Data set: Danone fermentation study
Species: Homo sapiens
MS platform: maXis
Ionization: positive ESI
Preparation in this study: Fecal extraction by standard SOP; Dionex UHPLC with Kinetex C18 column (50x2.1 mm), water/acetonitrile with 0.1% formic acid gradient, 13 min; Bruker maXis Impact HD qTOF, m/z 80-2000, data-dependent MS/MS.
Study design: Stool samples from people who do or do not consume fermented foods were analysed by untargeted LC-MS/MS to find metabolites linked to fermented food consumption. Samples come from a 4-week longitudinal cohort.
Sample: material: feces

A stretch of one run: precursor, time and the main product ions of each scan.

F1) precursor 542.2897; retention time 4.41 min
83.088;6
162.087;9
162.112;100
197.095;4
230.176;4
337.105;7
483.213;16
484.218;6
485.241;4
507.489;7
523.373;5
524.375;4
540.362;5
542.294;31

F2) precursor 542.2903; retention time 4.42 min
116.016;4
121.100;4
137.094;6
162.112;100
163.114;8
284.174;4
337.102;15
339.175;8
422.120;3
483.220;9
484.206;4
505.375;4
540.354;6
542.290;42

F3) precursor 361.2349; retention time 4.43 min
101.058;3
105.032;16
125.130;3
133.103;3
149.100;2
163.076;100
164.080;11
165.076;2
193.085;2
207.102;7
236.121;3
323.294;3
344.200;2
361.234;30

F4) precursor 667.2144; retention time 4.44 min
337.103;53
338.109;10
339.118;3
353.099;100
354.067;3
354.102;18
355.103;4

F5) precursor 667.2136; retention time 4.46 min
337.104;49
338.107;13
339.123;3
353.098;100
354.102;21
355.106;4

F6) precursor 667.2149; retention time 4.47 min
337.104;44
338.107;12
353.057;4
353.099;100
354.103;21
355.109;3

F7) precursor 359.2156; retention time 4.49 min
105.035;12
106.039;4
125.971;3
149.063;4
163.074;100
164.078;9
200.075;3
213.180;4
246.988;4
295.698;3
296.993;4
341.250;5
357.315;4
359.218;15

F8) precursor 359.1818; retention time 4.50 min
83.086;4
105.035;10
111.045;4
115.090;4
147.083;4
148.056;4
163.074;100
285.152;5
319.127;4
341.164;7
342.264;4
345.746;4
350.658;4
359.184;67

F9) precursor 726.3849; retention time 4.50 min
119.082;11
275.176;10
285.186;11
309.131;12
343.170;18
344.170;14
345.171;10
418.341;10
452.513;10
541.267;11
595.378;18
674.234;11
724.371;12
726.385;100

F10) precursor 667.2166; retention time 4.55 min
124.081;3
131.083;2
243.146;3
337.104;100
338.106;23
353.099;91
354.103;19
489.202;4
609.249;2

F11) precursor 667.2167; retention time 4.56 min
162.112;5
214.146;4
298.107;4
335.181;9
335.219;8
337.061;5
337.105;100
338.107;15
352.110;4
353.099;93
354.102;17
371.000;4
527.253;3
609.256;4

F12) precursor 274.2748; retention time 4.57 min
81.035;7
93.069;5
106.086;11
140.117;5
147.117;5
164.082;5
173.133;7
206.086;8
217.127;6
239.142;6
243.135;6
256.263;8
259.176;5
274.275;100

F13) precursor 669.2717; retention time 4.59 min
335.207;16
337.103;100
338.112;37
353.047;13
353.101;86
353.234;17
354.093;21
365.123;13
490.212;13
549.228;24
550.239;14
609.245;50
610.253;19
669.266;86

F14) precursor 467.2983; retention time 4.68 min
101.058;12
142.132;6
159.119;7
163.152;8
197.144;7
212.886;8
239.184;8
282.213;8
309.257;11
356.225;7
393.247;8
465.203;7
465.278;15
467.301;100

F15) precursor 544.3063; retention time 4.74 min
162.112;100
163.112;6
233.082;10
337.105;38
338.111;8
420.711;5
465.252;6
485.219;8
485.249;10
498.392;6
501.212;5
515.226;5
538.534;5
544.306;39

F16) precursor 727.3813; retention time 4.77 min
189.164;13
193.120;7
205.088;7
322.181;9
335.098;17
336.092;8
337.104;100
337.238;22
338.104;24
383.254;8
411.255;7
413.231;7
413.268;11
723.379;9

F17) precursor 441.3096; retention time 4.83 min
109.103;15
119.089;7
139.073;9
147.114;13
233.075;9
277.089;7
299.211;10
313.212;11
322.274;36
395.294;8
396.293;10
423.092;9
423.298;36
441.312;100

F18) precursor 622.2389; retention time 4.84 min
89.061;4
162.113;4
205.125;4
221.969;3
233.077;3
307.087;4
310.137;3
337.109;100
337.234;13
338.104;17
339.109;5
353.112;4
566.283;4
620.451;4

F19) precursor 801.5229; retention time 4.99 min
391.286;2
411.250;100
412.254;28
413.265;44
414.270;11
429.257;2
799.514;5
801.524;4

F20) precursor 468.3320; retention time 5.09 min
107.085;3
123.119;2
128.070;4
139.116;4
261.106;3
262.254;7
295.157;2
308.258;100
309.259;21
353.200;3
371.227;3
450.354;5
465.284;3
468.334;28

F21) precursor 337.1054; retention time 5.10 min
98.059;1
127.041;1
135.117;1
139.110;1
140.137;1
199.035;1
215.023;1
242.970;1
254.228;1
332.383;1
335.032;1
335.121;1
335.220;12
337.104;100

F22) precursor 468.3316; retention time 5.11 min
95.086;4
103.038;4
111.067;3
151.078;4
174.112;7
259.115;4
262.249;7
279.170;6
308.259;100
309.260;21
310.273;13
326.316;3
450.363;3
468.333;19

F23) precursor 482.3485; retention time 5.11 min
98.061;9
121.100;13
125.095;8
225.113;12
267.176;8
322.229;7
322.276;100
323.279;37
324.267;7
433.247;8
447.367;8
479.289;8
479.334;14
482.348;65

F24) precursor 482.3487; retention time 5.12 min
93.071;6
135.117;6
198.075;5
203.145;6
264.128;6
287.195;5
322.274;100
323.279;13
366.307;7
427.205;5
479.242;5
479.304;6
480.325;5
482.347;81

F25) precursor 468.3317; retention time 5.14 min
81.068;3
107.088;2
128.070;3
151.071;2
174.114;7
262.252;8
263.257;5
308.259;100
309.263;22
310.272;5
350.308;6
351.290;2
366.304;3
468.333;26

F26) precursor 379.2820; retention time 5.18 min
107.082;6
145.099;6
171.121;6
179.068;11
252.175;5
263.136;7
289.136;7
304.085;8
329.228;8
333.154;5
359.258;7
362.197;6
377.231;13
379.282;100

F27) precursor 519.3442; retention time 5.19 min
109.102;1
123.057;9
133.102;2
141.065;6
203.181;2
213.162;1
239.157;1
401.201;2
417.316;3
459.319;4
501.317;3
516.374;2
517.350;22
519.342;100

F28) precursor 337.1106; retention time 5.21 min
81.032;4
113.098;3
133.104;3
145.102;5
175.150;4
176.069;3
189.121;4
287.175;3
317.186;3
335.223;100

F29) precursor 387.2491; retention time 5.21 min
120.085;7
121.104;8
123.089;10
146.088;7
193.095;9
207.008;7
223.204;7
293.211;9
294.198;7
368.184;9
369.220;8
371.258;11
385.235;7
387.254;100

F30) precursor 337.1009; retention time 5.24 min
322.290;1
335.151;1
335.220;11
337.104;100

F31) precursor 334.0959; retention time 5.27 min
105.033;9
149.059;100
150.063;14
215.022;2
334.097;14

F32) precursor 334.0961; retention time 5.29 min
105.033;10
149.059;100
150.063;12
215.024;2
334.096;11

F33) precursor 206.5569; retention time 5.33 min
77.038;10
95.047;6
105.034;100
117.003;4
124.087;7
161.098;5
165.116;8
178.983;6
179.003;13
195.050;18
197.014;19
198.017;8
203.022;4
204.055;10

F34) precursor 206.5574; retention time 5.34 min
105.034;100
106.037;17
116.987;6
123.048;7
124.086;11
149.093;8
158.028;7
160.989;11
161.142;9
166.095;7
178.994;17
195.048;10
197.011;15
204.056;12

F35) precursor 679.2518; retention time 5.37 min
337.104;34
338.107;10
365.137;100
366.139;22
367.142;2
677.440;2

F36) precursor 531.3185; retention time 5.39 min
104.099;9
107.084;10
149.061;18
153.040;48
197.012;10
334.104;28
335.095;8
368.257;28
451.038;8
491.318;8
514.160;9
529.307;18
529.353;21
531.320;100

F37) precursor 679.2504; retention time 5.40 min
163.076;2
337.104;45
338.106;12
364.954;2
365.071;3
365.136;100
366.138;16

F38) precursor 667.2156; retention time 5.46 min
233.078;6
337.105;100
337.212;3
338.106;24
339.112;3
339.250;7
340.248;2
353.100;10
355.216;4
373.224;10
374.233;2
391.233;5

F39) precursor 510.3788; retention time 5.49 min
129.104;4
132.101;4
151.148;3
231.131;3
304.304;17
305.297;5
350.305;100
351.306;29
352.318;4
398.177;4
448.524;4
492.384;9
495.336;3
510.380;41

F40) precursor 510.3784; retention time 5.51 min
95.085;7
107.085;5
121.100;5
130.974;4
131.091;4
153.041;6
154.054;5
304.297;20
305.299;6
350.307;100
351.309;12
453.139;6
508.325;6
510.381;23

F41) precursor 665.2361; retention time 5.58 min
150.062;2
337.105;63
338.108;17
339.108;3
351.119;100
352.124;12
353.121;4

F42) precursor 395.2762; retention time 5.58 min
118.045;4
141.161;3
173.134;3
233.030;3
239.145;6
265.164;3
273.243;3
367.317;3
379.309;14
379.438;3
380.313;4
393.209;3
393.259;8
395.276;100

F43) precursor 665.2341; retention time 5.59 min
337.105;78
338.108;15
339.107;2
351.035;2
351.119;100
352.123;23
353.124;2

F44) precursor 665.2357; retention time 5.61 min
337.103;88
338.106;17
339.111;2
351.119;100
352.123;16
353.122;2

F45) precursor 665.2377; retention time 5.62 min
133.080;3
200.144;3
337.103;84
338.107;15
339.109;2
343.228;2
344.242;3
351.120;100
352.124;19
353.109;3
368.155;3
453.265;2
514.321;2
571.280;3

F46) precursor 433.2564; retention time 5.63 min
123.117;5
133.086;5
135.122;7
141.070;5
149.062;5
165.093;10
188.086;5
225.077;5
351.247;5
415.258;9
431.234;6
431.287;6
431.315;6
433.259;100

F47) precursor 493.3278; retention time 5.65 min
121.042;7
135.081;9
139.051;27
161.133;7
184.074;21
203.026;8
203.112;8
211.206;7
251.162;8
271.205;12
354.333;12
490.336;20
491.320;16
493.329;100

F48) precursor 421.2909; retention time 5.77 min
101.070;8
151.116;5
172.929;5
249.100;5
297.124;6
325.120;6
343.327;6
353.209;11
371.211;5
373.285;9
392.770;6
419.274;44
419.319;7
421.292;100

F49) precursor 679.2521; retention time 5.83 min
337.104;100
338.108;20
339.113;3
365.135;59
366.141;13
367.143;2

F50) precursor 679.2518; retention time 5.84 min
337.104;100
338.109;22
339.111;3
365.136;58
366.139;14

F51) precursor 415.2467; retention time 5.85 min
81.068;8
125.104;4
145.060;6
149.061;15
161.134;7
163.112;5
251.097;4
301.257;15
302.265;8
313.212;8
395.323;5
399.321;5
413.370;5
415.248;100

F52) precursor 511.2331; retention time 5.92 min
163.074;4
362.012;5
378.183;10
379.190;7
392.198;4
393.203;10
394.215;8
407.221;4
437.200;3
438.203;3
451.203;3
452.216;17
453.214;4
511.237;100

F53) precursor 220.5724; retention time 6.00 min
105.032;100
116.998;8
135.114;7
150.985;29
160.988;8
163.073;21
168.010;8
168.997;19
178.998;13
197.009;53
209.064;30
211.025;7
215.025;67
216.028;10

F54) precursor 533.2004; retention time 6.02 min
105.034;11
160.989;3
163.074;17
164.077;3
197.012;5
215.021;3
301.107;3
362.127;100
363.131;13
364.124;3
399.112;8
503.138;13
504.141;5
521.148;7

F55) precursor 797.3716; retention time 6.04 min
89.059;4
365.135;54
366.136;15
367.146;5
399.164;4
453.319;13
455.227;100
456.233;26
457.227;5
459.320;7
793.481;10
793.986;13
794.477;9
794.976;5

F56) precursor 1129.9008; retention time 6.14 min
149.133;4
163.148;5
195.137;5
209.153;4
249.185;5
263.201;5
323.272;5
341.283;12
359.294;100
360.297;23
735.591;6
753.603;29
754.607;15
755.608;4

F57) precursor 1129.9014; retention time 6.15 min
149.132;4
163.148;4
195.138;5
249.184;4
263.201;4
323.274;5
341.284;11
359.294;100
360.297;24
361.300;3
735.592;7
753.603;32
754.607;17
755.611;5

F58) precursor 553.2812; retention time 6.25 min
89.061;8
121.065;4
133.086;11
144.074;3
177.111;7
421.213;3
422.215;3
435.222;3
451.221;3
465.229;5
481.249;3
509.258;7
551.332;85
553.280;100

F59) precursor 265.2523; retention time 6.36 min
81.070;8
83.085;15
95.085;9
97.100;10
107.085;8
109.101;7
121.101;9
123.117;8
135.116;11
149.132;15
163.148;7
247.241;38
248.245;8
265.253;100

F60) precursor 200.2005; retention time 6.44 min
83.048;6
83.083;7
84.080;14
98.096;11
158.060;7
177.947;5
181.099;4
182.191;5
200.202;100

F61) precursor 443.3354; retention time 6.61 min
165.090;1
179.066;1
259.033;2
315.096;2
333.104;1
371.157;1
389.169;3
443.334;100

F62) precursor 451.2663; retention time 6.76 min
85.090;2
103.036;2
126.050;2
151.076;3
174.114;7
183.042;2
253.132;4
325.748;2
350.038;2
395.194;3
435.371;3
449.254;7
449.319;2
451.267;100

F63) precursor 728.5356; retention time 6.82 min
337.205;2
374.258;10
374.759;3
375.250;23
376.253;5
377.266;100
378.268;18
551.401;3
551.899;4

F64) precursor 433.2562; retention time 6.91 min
93.068;5
135.086;6
147.121;5
151.075;40
152.077;13
160.094;5
165.088;8
245.167;5
375.260;8
413.340;6
421.362;5
431.242;8
431.348;20
433.255;100

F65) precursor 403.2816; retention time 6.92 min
147.117;2
151.075;3
155.143;2
163.099;2
196.127;2
241.925;2
265.925;2
365.033;2
385.300;2
400.311;4
401.220;2
401.269;23
401.315;10
403.280;100

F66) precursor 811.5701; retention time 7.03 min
401.267;21
402.270;6
433.292;100
434.296;25
435.299;5
809.558;2

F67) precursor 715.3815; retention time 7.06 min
337.104;100
338.107;19
339.110;4
401.266;13
402.270;3

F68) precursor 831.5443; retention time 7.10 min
307.261;3
308.264;3
401.265;1
449.297;1
451.269;3
451.309;1
453.321;2
455.312;1
479.257;1
551.297;1
827.600;6
828.600;2
829.597;1
831.543;100

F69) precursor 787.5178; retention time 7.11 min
307.264;2
308.266;3
325.216;1
401.266;42
402.269;21
403.273;4
405.297;14
406.300;6
407.305;1
413.268;3
507.274;1
783.567;3
784.570;2
787.518;100

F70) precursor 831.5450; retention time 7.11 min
87.043;4
307.262;9
401.270;9
402.270;3
405.305;2
449.306;3
450.306;2
451.306;2
453.313;3
479.268;2
551.299;2
827.586;2
828.592;3
831.545;100

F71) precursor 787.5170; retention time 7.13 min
307.262;3
401.266;62
402.271;30
403.271;6
404.278;1
405.297;40
406.301;13
407.304;2
413.271;2
433.278;1
507.279;2
783.574;4
784.575;2
787.518;100

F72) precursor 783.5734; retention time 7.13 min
307.262;7
401.265;100
402.269;44
403.272;8
405.296;13
406.302;3
783.568;2

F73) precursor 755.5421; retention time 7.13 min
375.253;2
377.265;35
378.270;6
401.265;100
402.267;25
403.274;3
405.297;5

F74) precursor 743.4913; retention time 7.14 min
307.260;2
308.267;3
365.137;21
366.138;4
367.142;1
401.266;3
402.269;1
405.276;1
463.253;1
739.541;3
740.546;1
741.499;1
741.539;1
743.493;100

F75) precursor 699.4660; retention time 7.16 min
225.103;1
245.048;1
251.048;1
307.268;2
345.239;3
377.260;1
379.288;1
401.263;1
419.227;1
687.482;1
695.514;1
696.445;2
697.456;1
699.465;100

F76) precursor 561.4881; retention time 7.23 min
83.085;31
97.101;28
111.116;24
125.133;20
179.143;18
197.155;15
207.174;16
245.225;40
263.236;100
264.240;22
281.247;30
543.481;26
559.391;22
561.490;62

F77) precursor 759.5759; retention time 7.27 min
379.280;11
380.286;2
403.282;100
404.286;29
405.293;5

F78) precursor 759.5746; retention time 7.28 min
377.263;2
379.282;10
380.283;3
401.273;2
403.282;100
404.285;28
405.292;4

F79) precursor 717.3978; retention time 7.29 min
337.104;100
338.107;21
339.291;7
340.288;3
403.280;10
404.287;5

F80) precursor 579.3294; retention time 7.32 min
152.995;22
180.989;51
188.994;23
207.005;14
216.990;28
235.000;55
244.984;25
262.994;100
319.055;17
449.193;49
450.196;16
505.256;47
523.263;21
579.333;69

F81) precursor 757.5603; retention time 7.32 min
377.226;2
377.268;22
378.270;5
403.281;100
404.284;24
405.290;3

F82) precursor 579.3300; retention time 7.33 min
145.006;12
162.980;13
180.990;47
188.994;17
207.006;12
216.991;17
219.005;12
235.000;46
244.984;24
262.996;100
449.193;44
505.257;36
523.264;16
579.331;58

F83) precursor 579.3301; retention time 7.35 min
145.005;18
152.994;17
162.979;14
180.989;59
188.996;22
216.990;19
235.000;71
244.985;23
262.995;100
319.056;13
449.193;36
505.257;30
523.269;15
579.331;58

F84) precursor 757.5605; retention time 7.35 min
377.266;79
378.270;19
379.272;3
399.249;2
403.282;100
404.285;24
405.289;5

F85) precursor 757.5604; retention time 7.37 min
377.266;83
378.270;21
379.273;3
399.252;3
403.282;100
404.285;26
405.289;3

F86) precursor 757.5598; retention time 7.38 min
295.258;2
377.265;85
378.269;21
379.273;4
403.282;100
404.285;28
405.290;6

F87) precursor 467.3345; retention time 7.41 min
89.062;10
111.115;6
148.122;9
165.089;14
166.091;10
181.191;6
202.098;6
294.285;5
379.286;6
380.292;5
428.308;7
428.360;25
429.364;10
467.336;100

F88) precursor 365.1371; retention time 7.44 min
81.032;2
95.050;4
95.084;2
107.048;1
111.112;1
163.150;1
221.180;1
243.097;1
303.239;2
303.270;12
304.274;9
356.695;1
363.290;2
365.137;100

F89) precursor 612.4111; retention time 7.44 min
99.004;6
111.117;5
117.091;10
167.070;5
180.986;7
186.120;5
215.149;8
233.071;6
315.109;6
389.183;5
601.920;7
602.432;6
608.876;8
612.416;100

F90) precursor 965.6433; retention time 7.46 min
131.049;4
131.073;4
173.136;5
309.276;4
499.375;4
515.588;4
623.416;5
780.906;4
896.384;4
961.680;8
962.650;5
963.507;4
963.652;4
965.639;100

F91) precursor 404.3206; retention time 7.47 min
111.117;5
120.079;63
123.114;7
125.016;5
133.102;4
137.061;26
138.064;13
139.066;5
166.086;100
166.930;5
167.089;18
178.135;5
206.215;5
364.684;5
